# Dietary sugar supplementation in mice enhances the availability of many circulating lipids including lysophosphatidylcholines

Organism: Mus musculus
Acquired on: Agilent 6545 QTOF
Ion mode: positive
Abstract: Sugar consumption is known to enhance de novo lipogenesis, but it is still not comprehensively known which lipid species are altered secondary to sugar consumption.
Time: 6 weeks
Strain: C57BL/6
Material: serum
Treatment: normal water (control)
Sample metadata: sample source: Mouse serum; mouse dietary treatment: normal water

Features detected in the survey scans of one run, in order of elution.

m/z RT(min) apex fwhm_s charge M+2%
484.4 6.72 2.8e2 6 - -
588.8 6.73 2.9e2 3 - -
482.4 6.74 1.2e3 16 - -
293.3 6.74 7.7e2 9 - -
990.7 6.74 4.8e2 125 - -
908.6 6.75 4.2e2 9 - -
616.5 6.75 3.4e2 16 - -
283.3 6.77 1.4e3 12 - -
462.8 6.81 4.3e2 73 - -
952.6 6.81 3.6e2 13 - -
257.3 6.81 3.2e2 10 - -
321.2 6.82 8.2e2 8 - -
864.5 6.82 3.7e2 7 - -
1320.7 6.82 3.5e2 14 - -
411.2 6.84 1.4e3 9 1 -
438.4 6.85 1.0e3 16 - -
498.3 6.85 9.3e2 6 1 -
483.4 6.85 4.1e2 12 - -
610.8 6.85 3.9e2 31 - -
1100.8 6.85 3.4e2 40 - -
484.4 6.85 3.4e2 3 - -
660.5 6.85 3.3e2 9 - -
588.8 6.85 2.6e2 5 - -
1342.7 6.86 2.8e2 3 - -
512.3 6.87 6.1e2 6 - -
528.9 6.87 4.1e2 7 - -
314.2 6.87 2.5e2 2 - -
632.8 6.89 2.9e2 3 - -
239.1 6.92 3.5e2 6 - -
572.4 6.95 3.3e2 4 - -
263.2 6.95 3.0e2 3 - -
864.5 6.96 2.9e2 4 - -
307.3 6.98 4.2e2 7 - -
257.3 6.99 3.9e2 11 - -
195.1 7.00 2.7e2 6 - -
650.4 7.01 3.6e2 7 - -
672.4 7.01 3.1e2 5 - -
214.9 7.01 2.9e2 4 - -
610.8 7.02 3.5e2 12 - -
952.6 7.02 2.6e2 6 - -
281.3 7.04 2.6e2 5 - -
1166.7 7.05 3.6e2 8 - -
634.5 7.05 2.8e2 7 - -
482.3 7.05 7.3e2 7 - -
820.5 7.05 3.9e2 9 - -
394.4 7.06 5.2e2 13 - -
660.5 7.06 3.8e2 9 - -
892.5 7.07 3.8e2 10 - -
498.3 7.08 5.8e2 6 - -
528.9 7.08 4.0e2 8 - -
616.5 7.08 3.1e2 5 - -
284.3 7.09 3.0e2 6 - -
484.4 7.10 2.8e2 2 - -
588.8 7.10 2.9e2 9 - -
1342.7 7.13 2.5e2 3 - -
264.9 7.15 3.9e2 13 - -
908.6 7.15 3.3e2 14 - -
572.4 7.15 4.0e2 8 - -
1320.7 7.15 3.6e2 12 - -
748.8 7.16 9.4e2 19 - -
214.9 7.17 3.0e2 4 - -
352.3 7.20 5.5e2 7 - -
546.4 7.21 5.9e2 7 - -
722.3 7.21 3.5e2 6 - -
434.8 7.21 3.0e2 6 - -
372.4 7.23 5.6e2 20 - -
864.5 7.23 3.1e2 12 - -
1166.7 7.24 3.6e2 11 - -
1012.7 7.24 3.1e2 15 - -
892.5 7.25 3.3e2 5 - -
374.4 7.25 3.1e2 6 - -
284.3 7.25 3.3e2 5 - -
1100.8 7.25 2.9e2 10 - -
672.4 7.27 3.2e2 11 - -
836.8 7.27 2.4e2 5 - -
257.3 7.28 4.1e2 11 - -
1342.7 7.28 3.1e2 5 - -
425.2 7.28 3.0e2 6 - -
171.1 7.31 2.7e2 3 - -
748.8 7.34 8.8e2 15 - -
420.3 7.34 5.7e2 4 - -
264.9 7.34 3.8e2 7 - -
952.6 7.34 2.7e2 8 - -
390.3 7.37 5.2e2 11 - -
616.5 7.37 3.7e2 5 - -
352.3 7.39 3.6e2 6 - -
864.5 7.39 3.1e2 6 - -
892.5 7.39 4.3e2 11 - -
716.4 7.40 3.3e2 10 - -
727.4 7.41 7.7e2 3 - -
918.6 7.42 1.1e3 7 - -
676.3 7.42 9.3e2 8 - -
874.5 7.42 4.3e2 7 - -
888.5 7.42 3.6e2 6 - -
710.4 7.43 1.2e3 8 1 -
698.3 7.43 3.2e2 4 - -
861.5 7.44 2.8e2 5 - -
752.4 7.44 1.7e3 7 1 -
696.4 7.44 6.8e2 7 - -
919.6 7.44 6.3e2 7 - -
1360.7 7.45 5.8e2 4 1 -
847.5 7.45 3.6e2 5 - -
677.3 7.45 3.2e2 5 - -
634.5 7.45 2.5e2 5 - -
683.4 7.46 5.8e2 7 - -
697.3 7.46 5.5e2 9 - -
835.3 7.46 4.8e2 6 - -
581.2 7.46 3.6e2 6 - -
813.3 7.47 3.2e2 7 - -
748.8 7.48 7.2e2 5 - -
399.3 7.49 3.2e2 3 - -
420.3 7.52 3.0e2 3 - -
234.2 7.54 1.3e3 7 - -
341.3 7.54 4.6e2 6 - -
550.4 7.54 6.3e2 9 - -
504.3 7.55 8.4e2 8 - -
584.5 7.55 6.8e2 16 - -
680.3 7.57 4.1e2 6 - -
628.5 7.58 4.5e2 16 - -
441.4 7.59 4.3e2 14 - -
528.4 7.59 3.0e2 11 - -
776.5 7.59 3.1e2 3 - -
283.3 7.61 1.6e3 58 - -
1166.7 7.64 3.8e2 44 - -
572.4 7.64 3.4e2 8 - -
610.8 7.64 3.0e2 16 - -
257.3 7.65 6.3e2 17 - -
430.4 7.66 1.2e3 7 1 -
390.9 7.66 2.6e2 4 - -
354.3 7.67 6.4e2 14 - -
537.5 7.67 4.1e2 3 - -
864.5 7.67 3.1e2 6 - -
616.5 7.67 2.8e2 10 - -
528.9 7.68 3.1e2 6 - -
748.8 7.68 8.4e2 2 - -
473.4 7.69 2.9e2 6 - -
1320.7 7.73 2.9e2 4 - -
748.8 7.74 8.0e2 3 - -
473.4 7.75 3.5e2 2 - -
214.9 7.76 3.2e2 3 - -
572.4 7.76 3.1e2 4 - -
908.6 7.76 2.9e2 9 - -
588.8 7.77 3.1e2 12 - -
660.8 7.78 3.9e2 7 - -
864.5 7.79 3.0e2 8 - -
756.4 7.81 3.7e2 5 - -
540.4 7.82 6.3e2 17 - -
792.8 7.83 7.8e2 82 - -
632.8 7.83 4.2e2 7 - -
716.4 7.86 4.5e2 30 - -
434.8 7.86 4.0e2 13 - -
748.8 7.88 8.0e2 8 - -
610.8 7.88 3.1e2 7 - -
285.2 7.89 6.0e2 8 - -
892.5 7.90 4.3e2 12 - -
952.6 7.91 2.4e2 2 - -
283.3 7.93 1.6e3 9 - -
1122.7 7.93 4.2e2 66 - -
660.8 7.94 3.3e2 10 - -
672.4 7.94 2.7e2 6 - -
528.4 7.96 4.9e2 18 - -
430.4 7.98 3.4e2 6 - -
1188.7 7.98 2.8e2 4 - -
496.4 8.00 7.3e2 17 - -
283.3 8.01 1.8e3 4 - -
836.8 8.01 4.1e2 28 - -
452.4 8.02 5.7e2 17 - -
484.4 8.02 3.4e2 5 - -
588.8 8.02 2.9e2 5 - -
337.3 8.05 4.9e2 6 - -
1012.7 8.05 3.2e2 15 - -
594.8 8.06 1.4e3 204 - -
412.9 8.06 5.1e2 91 - -
748.8 8.07 7.8e2 7 - -
442.4 8.07 8.2e2 7 - -
337.3 8.07 5.4e2 6 - -
572.4 8.07 3.7e2 9 - -
660.6 8.07 2.7e2 9 - -
455.5 8.08 1.1e3 7 1 -
319.3 8.08 3.4e2 4 - -
1320.7 8.08 2.8e2 8 - -
528.9 8.08 2.5e2 4 - -
355.3 8.09 9.5e2 6 - -
398.4 8.09 6.0e2 5 - -
228.2 8.09 4.7e2 8 - -
748.8 8.10 7.7e2 2 - -
212.2 8.10 4.6e2 6 - -
1100.8 8.10 3.1e2 3 - -
564.6 8.10 3.0e2 7 - -
660.7 8.12 3.2e2 10 - -
540.4 8.12 2.8e2 6 - -
864.5 8.12 2.5e2 3 - -
236.9 8.12 3.3e2 8 - -
616.5 8.12 3.1e2 8 - -
434.8 8.12 2.7e2 4 - -
473.4 8.14 4.3e2 23 - -
716.4 8.14 3.3e2 13 - -
892.5 8.20 3.2e2 6 - -
214.9 8.22 3.2e2 7 - -
298.3 8.23 7.7e2 13 - -
626.4 8.23 3.9e2 4 - -
640.4 8.23 3.4e2 2 - -
864.5 8.23 3.2e2 8 - -
572.4 8.23 2.8e2 3 - -
337.3 8.24 2.8e2 3 - -
236.9 8.26 3.0e2 4 - -
1012.7 8.27 3.0e2 5 - -
355.3 8.28 2.7e2 3 - -
496.4 8.29 3.2e2 5 - -
836.8 8.31 3.8e2 12 - -
257.3 8.31 3.4e2 5 - -
434.9 8.31 3.2e2 8 - -
270.3 8.32 9.3e2 6 - -
660.7 8.32 3.5e2 7 - -
408.4 8.32 3.2e2 13 - -
733.5 8.32 2.5e2 2 - -
214.9 8.34 4.9e2 4 - -
370.4 8.34 4.3e2 17 - -
572.4 8.34 3.4e2 2 - -
716.4 8.36 3.3e2 3 - -
1012.7 8.40 2.9e2 8 - -
672.4 8.40 2.8e2 8 - -
528.4 8.41 3.4e2 13 - -
864.5 8.41 3.1e2 6 - -
434.8 8.41 3.0e2 8 - -
484.4 8.42 3.3e2 14 - -
689.5 8.47 5.9e2 5 - -
716.4 8.47 4.4e2 8 - -
610.8 8.47 3.1e2 16 - -
690.0 8.48 3.9e2 4 - -
892.5 8.49 3.7e2 16 - -
660.7 8.49 2.9e2 3 - -
1012.7 8.50 4.0e2 6 - -
678.5 8.50 3.8e2 10 - -
572.4 8.51 3.8e2 5 - -
563.6 8.53 7.7e2 29 - -
668.0 8.53 4.0e2 5 - -
660.7 8.53 3.0e2 6 - -
667.5 8.55 6.0e2 6 - -
466.3 8.55 2.4e2 3 - -
265.3 8.56 3.5e2 8 - -
434.8 8.60 4.5e2 7 - -
660.8 8.60 3.9e2 7 - -
408.3 8.60 3.0e2 3 - -
646.0 8.61 5.0e2 7 - -
645.5 8.61 5.5e2 9 - -
616.5 8.61 3.0e2 10 - -
864.5 8.70 2.9e2 5 - -
265.3 8.71 3.9e2 4 - -
1012.7 8.72 3.2e2 11 - -
623.5 8.73 6.2e2 10 1 -
726.8 8.73 4.6e2 45 - -
588.8 8.74 4.1e2 4 - -
1122.7 8.74 3.5e2 24 - -
624.0 8.75 4.7e2 6 - -
610.8 8.75 4.2e2 9 - -
572.4 8.75 3.5e2 16 - -
1144.7 8.75 4.0e2 7 - -
716.4 8.75 3.1e2 9 - -
892.5 8.75 3.0e2 6 - -
1188.7 8.75 2.7e2 4 - -
265.3 8.77 2.9e2 3 - -
748.8 8.78 7.2e2 15 - -
214.9 8.78 3.8e2 4 - -
456.8 8.78 2.8e2 8 - -
632.8 8.79 5.2e2 6 - -
257.3 8.79 4.2e2 33 - -
1166.7 8.79 4.1e2 35 - -
848.5 8.80 3.9e2 58 - -
660.5 8.80 3.5e2 7 - -
601.4 8.80 7.6e2 8 - -
434.8 8.80 4.1e2 37 - -
326.3 8.82 1.7e3 6 1 -
398.4 8.82 8.0e2 17 - -
601.9 8.82 6.5e2 7 - -
431.4 8.85 7.9e2 6 - -
748.8 8.85 6.9e2 10 - -
528.4 8.85 3.2e2 21 - -
678.5 8.85 2.5e2 4 - -
682.8 8.86 3.0e2 4 - -
412.9 8.87 4.2e2 24 - -
579.9 8.88 4.9e2 6 - -
248.2 8.88 3.9e2 5 - -
456.8 8.90 3.0e2 4 - -
579.4 8.90 7.6e2 8 - -
672.4 8.90 2.9e2 8 - -
484.4 8.90 2.7e2 8 - -
424.3 8.91 6.6e2 7 - -
250.2 8.91 5.0e2 7 - -
632.8 8.91 3.2e2 6 - -
193.2 8.92 6.6e2 7 - -
211.2 8.92 6.3e2 5 - -
175.1 8.92 4.7e2 6 - -
370.4 8.92 4.2e2 8 - -
1166.7 8.92 3.6e2 25 - -
228.2 8.93 1.6e3 7 1 -
226.2 8.93 3.9e2 4 - -
487.4 8.94 8.9e2 8 - -
792.8 8.94 7.4e2 26 - -
459.4 8.94 2.9e2 3 - -
458.4 8.95 5.3e2 7 - -
572.4 8.95 3.1e2 6 - -
227.2 8.95 3.3e2 5 - -
557.4 8.96 7.6e2 7 - -
1012.7 8.97 3.9e2 44 - -
836.8 8.98 4.4e2 72 - -
557.9 9.00 4.8e2 5 - -
597.4 9.03 6.4e2 6 - -
618.3 9.04 3.1e2 3 - -
219.2 9.04 4.4e2 6 - -
535.4 9.05 7.5e2 6 - -
535.9 9.05 3.8e2 4 - -
214.9 9.06 3.1e2 3 - -
632.8 9.06 3.0e2 6 - -
529.4 9.07 4.9e2 7 - -
864.5 9.09 2.7e2 3 - -
748.8 9.09 6.9e2 8 - -
574.4 9.09 6.3e2 7 1 -
528.4 9.09 4.1e2 10 - -
660.8 9.12 4.4e2 41 - -
484.4 9.13 2.7e2 4 - -
257.3 9.14 3.9e2 10 - -
748.8 9.15 6.6e2 4 - -
678.5 9.18 2.6e2 3 - -
513.4 9.19 6.2e2 8 - -
588.8 9.19 3.1e2 5 - -
924.8 9.19 3.6e2 42 - -
660.5 9.19 2.3e2 4 - -
804.5 9.20 4.8e2 29 - -
726.8 9.21 3.5e2 9 - -
892.5 9.22 3.5e2 5 - -
265.3 9.22 3.1e2 7 - -
616.5 9.23 3.3e2 6 - -
990.7 9.24 4.8e2 228 - -
491.4 9.27 5.2e2 5 - -
214.9 9.28 3.5e2 4 - -
1122.7 9.29 3.9e2 11 - -
632.8 9.29 3.7e2 17 - -
616.5 9.29 2.5e2 3 - -
572.4 9.30 3.3e2 6 - -
716.4 9.30 3.1e2 15 - -
748.8 9.31 6.0e2 8 - -
678.5 9.33 3.5e2 11 - -
748.8 9.37 6.8e2 4 - -
265.3 9.37 3.1e2 2 - -
469.4 9.37 2.7e2 4 - -
920.7 9.39 3.6e2 4 - -
257.3 9.39 3.0e2 6 - -
792.8 9.40 6.3e2 5 - -
214.9 9.40 3.2e2 7 - -
1144.7 9.42 3.6e2 64 - -
864.5 9.43 2.8e2 4 - -
672.4 9.43 2.7e2 13 - -
430.4 9.43 1.2e3 7 - -
748.8 9.44 5.8e2 5 - -
198.2 9.45 5.9e2 7 - -
244.2 9.45 5.5e2 6 - -
610.8 9.45 3.3e2 9 - -
430.4 9.46 9.6e2 8 - -
175.1 9.46 5.4e2 4 - -
211.2 9.46 4.8e2 7 - -
181.2 9.47 3.3e2 4 - -
704.5 9.47 3.1e2 4 - -
228.2 9.48 1.5e3 7 1 -
250.2 9.48 9.1e2 6 - -
424.3 9.48 8.9e2 6 - -
193.2 9.48 6.8e2 6 - -
221.2 9.48 6.1e2 6 - -
226.2 9.48 3.9e2 6 - -
487.4 9.48 1.3e3 7 - -
266.2 9.48 4.6e2 5 - -
453.2 9.49 5.7e2 6 - -
541.3 9.49 3.6e2 3 - -
431.4 9.49 3.3e2 4 - -
554.3 9.51 4.9e2 5 - -
488.5 9.51 4.0e2 6 - -
848.5 9.51 3.7e2 12 - -
434.8 9.51 3.5e2 9 - -
540.3 9.52 8.9e2 6 - -
748.8 9.52 5.4e2 4 - -
1166.7 9.52 3.3e2 11 - -
892.5 9.52 3.1e2 9 - -
334.3 9.53 8.1e2 5 - -
616.5 9.53 4.2e2 6 - -
214.9 9.53 3.4e2 3 - -
792.8 9.54 7.2e2 27 - -
725.5 9.56 2.8e2 4 - -
726.8 9.57 3.6e2 19 - -
716.4 9.57 3.3e2 11 - -
738.5 9.58 3.8e2 5 - -
724.4 9.59 6.1e2 6 - -
484.4 9.59 3.0e2 3 - -
832.6 9.61 3.8e2 3 - -
632.8 9.68 2.9e2 7 - -
1166.7 9.69 2.8e2 2 - -
610.8 9.71 3.2e2 4 - -
892.5 9.72 3.0e2 4 - -
528.4 9.72 3.6e2 28 - -
814.8 9.73 6.7e2 223 - -
748.8 9.74 6.8e2 6 - -
